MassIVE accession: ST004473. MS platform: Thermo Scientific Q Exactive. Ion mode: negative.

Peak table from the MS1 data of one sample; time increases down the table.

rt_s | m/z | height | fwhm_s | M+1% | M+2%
1041 | 560.978 | 2.3e5 | 6 | - | -
1041 | 604.958 | 2.0e5 | 13 | - | -
1041 | 753.937 | 1.8e5 | 6 | - | -
1041 | 677.494 | 1.6e5 | 3 | - | -
1042 | 331.000 | 4.2e5 | 20 | - | -
1042 | 950.927 | 3.1e5 | 14 | 65 | -
1042 | 582.981 | 3.1e5 | 18 | - | -
1042 | 824.961 | 2.3e5 | 2 | - | -
1042 | 693.439 | 2.2e5 | 6 | - | -
1042 | 655.959 | 2.1e5 | 12 | - | -
1042 | 682.964 | 2.0e5 | 4 | - | -
1042 | 492.007 | 1.8e5 | 15 | - | -
1042 | 138.020 | 1.5e5 | 6 | - | -
1042 | 505.473 | 4.2e5 | 12 | - | -
1042 | 804.954 | 2.4e5 | 5 | - | -
1042 | 533.949 | 2.1e5 | 5 | - | -
1042 | 541.966 | 1.9e5 | 4 | - | -
1042 | 245.997 | 1.9e5 | 10 | - | -
1042 | 365.964 | 1.8e5 | 8 | - | -
1042 | 495.006 | 1.5e5 | 6 | - | -
1043 | 551.975 | 2.3e5 | 7 | - | -
1043 | 210.000 | 2.0e5 | 16 | - | -
1043 | 468.708 | 4.2e5 | 4 | - | -
1043 | 141.967 | 4.2e5 | 17 | - | -
1043 | 717.966 | 4.1e5 | 11 | - | -
1043 | 741.956 | 4.1e5 | 11 | - | -
1043 | 599.958 | 3.8e5 | 26 | - | -
1043 | 180.932 | 2.5e5 | 4 | - | -
1043 | 140.799 | 1.3e5 | 6 | - | -
1043 | 452.984 | 1.3e5 | 4 | - | -
1043 | 905.987 | 7.0e4 | 4 | - | -
1044 | 587.976 | 3.9e5 | 6 | - | -
1044 | 664.984 | 3.3e5 | 4 | - | -
1044 | 486.007 | 2.8e5 | 9 | - | -
1044 | 157.994 | 2.1e5 | 6 | - | -
1044 | 265.075 | 2.0e5 | 11 | - | -
1044 | 493.985 | 3.7e5 | 3 | - | -
1044 | 390.001 | 3.2e5 | 18 | - | -
1044 | 478.975 | 2.6e5 | 8 | - | -
1044 | 996.989 | 1.9e5 | 11 | - | -
1044 | 642.981 | 1.8e5 | 12 | - | -
1044 | 513.989 | 1.7e5 | 6 | - | -
1044 | 682.938 | 1.7e5 | 7 | - | -
1044 | 427.301 | 1.7e5 | 20 | - | -
1044 | 575.434 | 1.4e5 | 9 | - | -
1044 | 493.341 | 8.1e4 | 5 | - | -
1045 | 640.458 | 3.8e5 | 7 | - | -
1045 | 636.493 | 3.6e5 | 10 | - | -
1045 | 823.959 | 3.0e5 | 6 | - | -
1045 | 710.968 | 2.7e5 | 7 | - | -
1045 | 674.980 | 2.4e5 | 12 | - | -
1045 | 413.003 | 2.4e5 | 10 | - | -
1046 | 770.977 | 3.8e5 | 15 | - | -
1046 | 511.026 | 3.6e5 | 16 | - | -
1046 | 903.507 | 3.5e5 | 11 | - | -
1046 | 344.812 | 3.3e5 | 15 | - | -
1046 | 742.959 | 2.9e5 | 8 | - | -
1046 | 602.977 | 2.8e5 | 7 | - | -
1046 | 525.469 | 2.7e5 | 15 | - | -
1046 | 550.621 | 2.4e5 | 12 | - | -
1046 | 130.060 | 2.4e5 | 3 | - | -
1046 | 636.018 | 2.4e5 | 9 | - | -
1046 | 568.010 | 2.3e5 | 7 | - | -
1046 | 685.976 | 2.2e5 | 6 | - | -
1046 | 124.002 | 2.0e5 | 3 | - | -
1046 | 864.960 | 9.3e4 | 2 | - | -
1046 | 574.552 | 8.7e4 | 4 | - | -
1046 | 681.459 | 4.1e5 | 18 | - | -
1046 | 265.017 | 3.7e5 | 29 | - | -
1046 | 390.034 | 3.3e5 | 7 | - | -
1046 | 587.964 | 2.7e5 | 11 | - | -
1046 | 345.223 | 2.6e5 | 17 | - | -
1046 | 804.960 | 2.3e5 | 2 | - | -
1046 | 816.943 | 1.6e5 | 5 | - | -
1046 | 740.503 | 1.5e5 | 6 | - | -
1047 | 692.974 | 3.2e5 | 12 | - | -
1047 | 628.965 | 3.1e5 | 17 | - | -
1047 | 623.983 | 3.1e5 | 20 | - | -
1047 | 558.455 | 1.8e5 | 3 | - | -
1047 | 701.456 | 1.7e5 | 4 | - | -
1047 | 595.992 | 1.7e5 | 12 | - | -
1047 | 505.973 | 1.7e5 | 6 | - | -
1047 | 140.986 | 1.7e5 | 22 | - | -
1047 | 197.049 | 8.9e4 | 5 | - | -
1047 | 118.041 | 8.0e4 | 5 | - | -
1047 | 513.488 | 4.1e5 | 7 | - | -
1047 | 823.007 | 3.9e5 | 14 | - | -
1047 | 599.456 | 3.7e5 | 13 | - | -
1047 | 857.446 | 2.8e5 | 6 | - | -
1047 | 730.477 | 2.5e5 | 5 | - | -
1047 | 796.959 | 2.5e5 | 4 | - | -
1047 | 619.020 | 2.3e5 | 10 | - | -
1047 | 897.497 | 2.1e5 | 15 | - | -
1047 | 746.987 | 2.1e5 | 8 | - | -
1047 | 764.966 | 2.0e5 | 3 | - | -
1048 | 809.523 | 3.9e5 | 7 | - | -
1048 | 955.988 | 3.6e5 | 8 | 111 | -
1048 | 554.015 | 3.5e5 | 18 | - | -
1048 | 938.947 | 3.4e5 | 6 | - | -
1048 | 722.961 | 2.9e5 | 4 | - | -
1048 | 932.026 | 2.3e5 | 6 | - | -
1048 | 645.959 | 2.2e5 | 3 | - | -
1048 | 486.007 | 2.2e5 | 7 | - | -
1048 | 934.956 | 2.1e5 | 3 | - | -
1048 | 504.996 | 1.7e5 | 8 | - | -
1048 | 222.982 | 9.0e4 | 10 | - | -
1048 | 345.220 | 3.5e5 | 20 | - | -
1048 | 603.972 | 3.4e5 | 4 | - | -
1048 | 263.149 | 3.0e5 | 12 | - | -
1048 | 918.979 | 2.7e5 | 13 | - | -
1048 | 616.985 | 2.6e5 | 6 | - | -
1048 | 648.974 | 2.3e5 | 6 | - | -
1048 | 82.003 | 2.2e5 | 4 | - | -
1048 | 813.016 | 1.9e5 | 6 | - | -
1048 | 804.967 | 1.9e5 | 4 | - | -
1048 | 932.526 | 1.0e5 | 6 | - | -
1048 | 811.950 | 8.9e4 | 8 | - | -
1048 | 593.478 | 8.4e4 | 2 | - | -
1049 | 968.468 | 3.5e5 | 6 | 66 | -
1049 | 644.974 | 2.9e5 | 6 | - | -
1049 | 551.444 | 2.7e5 | 11 | - | -
1049 | 715.982 | 2.5e5 | 8 | - | -
1049 | 604.515 | 2.1e5 | 7 | - | -
1049 | 306.197 | 1.2e5 | 14 | - | -
1049 | 944.005 | 4.2e5 | 7 | 98 | -
1049 | 897.946 | 3.8e5 | 12 | 105 | -
1049 | 592.977 | 3.4e5 | 3 | - | -
1049 | 939.448 | 3.1e5 | 11 | - | -
1049 | 962.050 | 3.0e5 | 3 | - | -
1049 | 979.949 | 3.0e5 | 6 | - | -
1049 | 262.877 | 2.7e5 | 11 | - | -
1049 | 472.037 | 2.7e5 | 4 | - | -
1049 | 521.968 | 2.5e5 | 6 | - | -
1049 | 775.442 | 2.4e5 | 17 | - | -
1049 | 582.968 | 2.2e5 | 14 | - | -
1049 | 623.969 | 2.1e5 | 8 | - | -
1049 | 985.509 | 2.0e5 | 5 | - | -
1049 | 764.454 | 1.6e5 | 6 | - | -
1049 | 426.737 | 1.6e5 | 21 | - | -
1050 | 468.709 | 4.1e5 | 7 | - | -
1050 | 717.019 | 4.0e5 | 8 | - | -
1050 | 966.959 | 3.5e5 | 15 | - | -
1050 | 891.024 | 3.2e5 | 9 | 74 | -
1050 | 669.967 | 3.1e5 | 13 | - | -
1050 | 771.479 | 1.8e5 | 7 | - | -
1050 | 724.985 | 9.2e4 | 3 | - | -
1051 | 344.809 | 3.4e5 | 8 | - | -
1051 | 562.971 | 2.8e5 | 5 | - | -
1051 | 782.957 | 2.8e5 | 8 | - | -
1051 | 758.968 | 2.7e5 | 10 | - | -
1051 | 705.986 | 2.6e5 | 7 | - | -
1051 | 710.968 | 2.2e5 | 4 | - | -
1051 | 248.997 | 2.2e5 | 4 | - | -
1051 | 546.963 | 1.9e5 | 4 | - | -
1051 | 898.935 | 1.8e5 | 4 | - | -
1051 | 135.045 | 1.3e5 | 4 | - | -
1051 | 480.965 | 9.8e4 | 4 | - | -
1051 | 915.486 | 4.1e5 | 8 | - | -
1051 | 714.955 | 4.0e5 | 4 | - | -
1051 | 471.985 | 4.0e5 | 14 | - | -
1051 | 493.492 | 3.9e5 | 4 | - | -
1051 | 850.524 | 3.3e5 | 7 | - | -
1051 | 792.985 | 3.1e5 | 11 | - | -
1051 | 804.954 | 2.9e5 | 4 | - | -
1051 | 534.982 | 2.7e5 | 4 | - | -
1051 | 308.031 | 2.4e5 | 7 | - | -
1051 | 615.954 | 2.1e5 | 4 | - | -
1051 | 643.979 | 2.0e5 | 4 | - | -
1051 | 283.961 | 2.0e5 | 12 | - | -
1051 | 545.480 | 1.8e5 | 3 | - | -
1051 | 629.466 | 1.5e5 | 7 | - | -
1052 | 563.013 | 2.3e5 | 11 | - | -
1052 | 495.947 | 2.2e5 | 8 | - | -
1052 | 860.938 | 1.8e5 | 4 | - | -
1052 | 226.028 | 1.6e5 | 11 | - | -
1052 | 404.999 | 1.5e5 | 5 | - | -
1052 | 563.957 | 2.3e5 | 7 | - | -
1052 | 180.041 | 1.7e5 | 7 | - | -
1052 | 410.722 | 1.5e5 | 22 | - | -
1053 | 688.946 | 2.0e5 | 4 | - | -
1053 | 778.936 | 1.9e5 | 4 | - | -
1053 | 512.958 | 1.7e5 | 3 | - | -
1053 | 826.915 | 1.6e5 | 4 | - | -
1053 | 396.972 | 1.6e5 | 7 | - | -
1053 | 541.966 | 1.6e5 | 3 | - | -
1053 | 264.008 | 1.5e5 | 7 | - | -
1053 | 652.438 | 1.5e5 | 4 | - | -
1053 | 602.977 | 1.5e5 | 3 | - | -
1053 | 553.960 | 2.4e5 | 3 | - | -
1053 | 236.065 | 1.9e5 | 3 | - | -
1053 | 674.950 | 1.5e5 | 7 | - | -
1053 | 606.942 | 1.4e5 | 4 | - | -
1053 | 619.453 | 1.4e5 | 3 | - | -
1053 | 411.254 | 1.2e5 | 16 | - | -
1053 | 265.075 | 1.1e5 | 6 | - | -
1054 | 99.038 | 3.1e5 | 4 | - | -
1054 | 548.957 | 2.9e5 | 7 | - | -
1054 | 412.967 | 2.8e5 | 6 | - | -
1054 | 442.964 | 2.3e5 | 5 | - | -
1054 | 558.455 | 1.8e5 | 4 | - | -
